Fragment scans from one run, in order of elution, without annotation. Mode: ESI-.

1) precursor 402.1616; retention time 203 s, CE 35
strong (>30%): 129.9751 402.1618
medium (5-30%): 84.9193 101.1257 106.9137 111.8680 116.8462 118.8993 233.0803

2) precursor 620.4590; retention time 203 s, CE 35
strong (>30%): 125.0355 129.8670 137.8754 140.8486 349.0201 462.4412 620.4564

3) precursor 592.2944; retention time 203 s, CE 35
strong (>30%): 283.2622 548.3050 592.2947
medium (5-30%): 122.0200 216.0275 226.0188 251.9976 263.0503 342.1954 488.2486

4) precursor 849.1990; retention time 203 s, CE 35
strong (>30%): 115.0486 165.0402 223.0269 243.8986 259.1619 407.3337 439.4818 673.9770 715.4203 772.6301
medium (5-30%): 131.8237

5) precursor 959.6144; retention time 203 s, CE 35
strong (>30%): 959.6147
medium (5-30%): 311.1997 473.3045
weak (<5%): 149.0961 323.1986 465.2025 548.8021 756.8608

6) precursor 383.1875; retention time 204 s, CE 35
strong (>30%): 116.9277 383.1875
medium (5-30%): 99.9251 100.9329
weak (<5%): 84.9380 115.9199 253.2523 321.1870 339.1982 353.1777 371.1876

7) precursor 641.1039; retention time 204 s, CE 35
strong (>30%): 463.2717 505.3192 595.3691
medium (5-30%): 158.0767 170.2177 240.2349 255.3185 299.0258 309.2787 310.1694 330.7567 341.1685 357.0124 373.0436 434.9486 550.5325 551.0863 638.8159

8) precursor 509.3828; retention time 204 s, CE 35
strong (>30%): 125.0375 125.0426 139.1339 159.1111 168.9201 174.9552 180.1393 194.9997 213.9641 304.8840 421.3654 463.3780 470.9758

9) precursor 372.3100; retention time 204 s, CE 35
strong (>30%): 62.8847 64.0749 72.9303 152.0431 160.7961 210.7533 232.2285 250.1604 345.9064 359.8426

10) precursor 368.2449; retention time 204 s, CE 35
strong (>30%): 224.0759 296.0970 324.0916
medium (5-30%): 71.9985 79.0777 123.9303 154.9401 156.9982 183.0493 199.0446 251.9975 260.9151 264.0344 268.0652

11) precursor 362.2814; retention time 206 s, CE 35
strong (>30%): 61.9878 114.9192 134.8291 205.0626 218.0606 356.9178

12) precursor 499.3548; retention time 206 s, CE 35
strong (>30%): 173.4064
medium (5-30%): 75.4665 78.6321 78.7757 88.7745 112.5240 127.3321 193.4288 204.3557 238.3849 360.4893 412.4305

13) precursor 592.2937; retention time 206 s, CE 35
strong (>30%): 251.9982 283.2625 365.0758 482.2919 592.2947
medium (5-30%): 96.8696 382.9953 439.1888 450.8452 505.3034 550.5262

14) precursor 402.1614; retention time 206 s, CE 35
strong (>30%): 108.8806 129.9750 262.2077 265.8896 284.8477 309.9901 345.7372 360.1520
medium (5-30%): 236.1909

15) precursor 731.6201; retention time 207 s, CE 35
strong (>30%): 165.0411 399.3490 685.4380
medium (5-30%): 91.0219 131.1162 134.9881 149.0094 151.8562 158.9755 167.0376 223.0284 239.0591 263.0233 269.0759 437.3628 462.2838 463.2899 552.3413 553.3399 595.3872

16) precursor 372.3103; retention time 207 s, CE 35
strong (>30%): 62.0250 91.9387 145.0296 226.9936 282.7252

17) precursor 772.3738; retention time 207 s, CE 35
strong (>30%): 100.9329 115.9199 158.9744 462.2842 594.3801 726.4792
medium (5-30%): 102.0597 106.8662 156.8532 415.8243 544.7801 564.3887 700.3872

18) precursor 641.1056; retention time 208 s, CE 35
strong (>30%): 158.9744 463.2715 505.3184 595.3691
medium (5-30%): 117.1092

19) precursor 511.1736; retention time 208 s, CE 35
strong (>30%): 315.0615 333.0718 465.1685
medium (5-30%): 102.9561 112.9849 225.9981 228.0141 237.7392 238.9306 451.2400

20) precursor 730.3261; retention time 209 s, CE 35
strong (>30%): 165.0411
medium (5-30%): 91.0221 149.0098 158.9758 166.0409 223.0287 224.0294 239.0602 552.3375 684.4360
weak (<5%): 93.0012 100.9338 150.0090 240.0610 297.0472 462.2871 594.3846

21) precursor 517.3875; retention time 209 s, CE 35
strong (>30%): 164.0469 517.3879
medium (5-30%): 107.0854 112.9849 124.9024 173.0598 398.3167 413.3409
weak (<5%): 104.8713 115.0128 143.1571 185.1286 208.0699 243.8682 306.3419 351.4180 377.4434

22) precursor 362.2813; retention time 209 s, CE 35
strong (>30%): 61.9878 107.0661 123.9633 245.1473 266.0830
medium (5-30%): 98.8959 107.0590

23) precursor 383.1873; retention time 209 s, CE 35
strong (>30%): 383.1875
medium (5-30%): 63.9812 70.0580 78.9856 84.0085 116.9280 131.0618 138.9870 200.8256

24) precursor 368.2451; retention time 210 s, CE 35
strong (>30%): 224.0758 296.0970 324.0916
medium (5-30%): 75.8773 90.0524 111.0944 156.9975 183.0494 199.0447 219.8445 226.0190 254.0503 268.0665 300.2192 347.7430 352.9847

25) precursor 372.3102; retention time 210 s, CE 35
strong (>30%): 173.4036
medium (5-30%): 68.0840 69.2818 71.7520 79.1376 79.1684 131.6520 186.7769 191.4615 219.5514 227.3477 260.6145 290.5165

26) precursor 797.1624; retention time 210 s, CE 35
strong (>30%): 110.0499 112.9849 187.0224 199.0788 229.0590 229.2471 244.2286 307.7210 367.2831
medium (5-30%): 86.8913

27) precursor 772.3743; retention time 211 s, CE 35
strong (>30%): 100.9328 115.9199 158.9745 462.2842 594.3815 726.4782
medium (5-30%): 101.8793 101.9512 107.0788 108.9184 177.9758 183.9896 212.0993 433.5060 559.1821 677.3529 727.8997

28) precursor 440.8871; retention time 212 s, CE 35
strong (>30%): 71.0019 78.8700 86.0197 113.8463 174.9552 181.8966 232.8890 233.0611 250.2284 304.9128 383.3263

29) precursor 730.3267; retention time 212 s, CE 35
strong (>30%): 165.0411
medium (5-30%): 91.0221 93.0013 149.0098 150.0095 166.0409 223.0287 224.0291 239.0599 240.0608 552.3400 684.4370
weak (<5%): 100.9337 115.9206 158.9752 297.0476 298.0482 313.0780 462.2870 594.3849

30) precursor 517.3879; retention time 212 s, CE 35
strong (>30%): 112.9849 164.0469 517.3880
medium (5-30%): 71.1052 117.9915 126.8375 145.0301 244.8870 269.7386 278.1663 314.0973 404.8968 433.4298

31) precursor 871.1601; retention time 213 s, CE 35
strong (>30%): 91.0118 159.1982 267.7798 341.6714 361.3817 451.9823 549.0779 668.0348 823.4727 830.3918

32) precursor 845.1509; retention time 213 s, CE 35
strong (>30%): 94.9569 95.0452 96.8706 116.8927 139.8501 158.9746 229.7844 313.0237 634.5908

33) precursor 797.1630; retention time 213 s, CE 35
strong (>30%): 97.9766 100.9697 107.1296 107.1337 112.9850 124.9566 125.8952 204.8619 414.0269 426.3534 437.9264 444.0846

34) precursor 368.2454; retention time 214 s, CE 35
strong (>30%): 224.0756 296.0964 324.0916
medium (5-30%): 85.0124 116.8747 181.8400 184.8336 199.0443 230.2871 264.0339 266.0139 268.0657 280.9012 307.7875 324.0233

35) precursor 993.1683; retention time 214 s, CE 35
strong (>30%): 98.0599 100.9329 108.1358 115.9200 120.0565 207.0505 212.1575 259.2063 271.1295 308.0005 332.9837 458.8015 476.4364 490.8655 958.0851

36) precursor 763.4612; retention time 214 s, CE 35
strong (>30%): 311.1483 381.2267 627.5157
medium (5-30%): 134.9992 142.9102 178.1194 243.1115 270.3197 330.8939 335.1059 362.0886 717.5698

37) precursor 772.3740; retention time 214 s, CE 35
strong (>30%): 100.9331 113.1059 115.9202 158.9743 185.1405 250.1194 405.1977 462.2842 594.3824 596.4319
medium (5-30%): 94.9793 95.0239 95.0756

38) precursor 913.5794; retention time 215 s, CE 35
strong (>30%): 913.5791
medium (5-30%): 103.9943 105.8895 124.9588 134.1661 186.0237 243.8805 257.1529 351.8494 463.2643 755.3860

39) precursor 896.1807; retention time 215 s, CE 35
strong (>30%): 94.9195 95.0174 221.9322 250.1521 272.9240 422.2839 485.4802 490.6902 534.4168 558.0921

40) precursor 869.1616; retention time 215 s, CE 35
strong (>30%): 104.8784 104.8833 106.9341 110.8973 115.0205 378.0652 467.9208 472.4617 655.9999 705.4573 856.9946

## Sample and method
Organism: Homo sapiens
Mass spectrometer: Obitrap ID-X Tribrid
Decomposition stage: Skeletonised
Time: 790 days post-mortem
Method: HILIC, negative ESI, metabolomics
Material: tibial bone
Clinical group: deceased body donor
Dataset: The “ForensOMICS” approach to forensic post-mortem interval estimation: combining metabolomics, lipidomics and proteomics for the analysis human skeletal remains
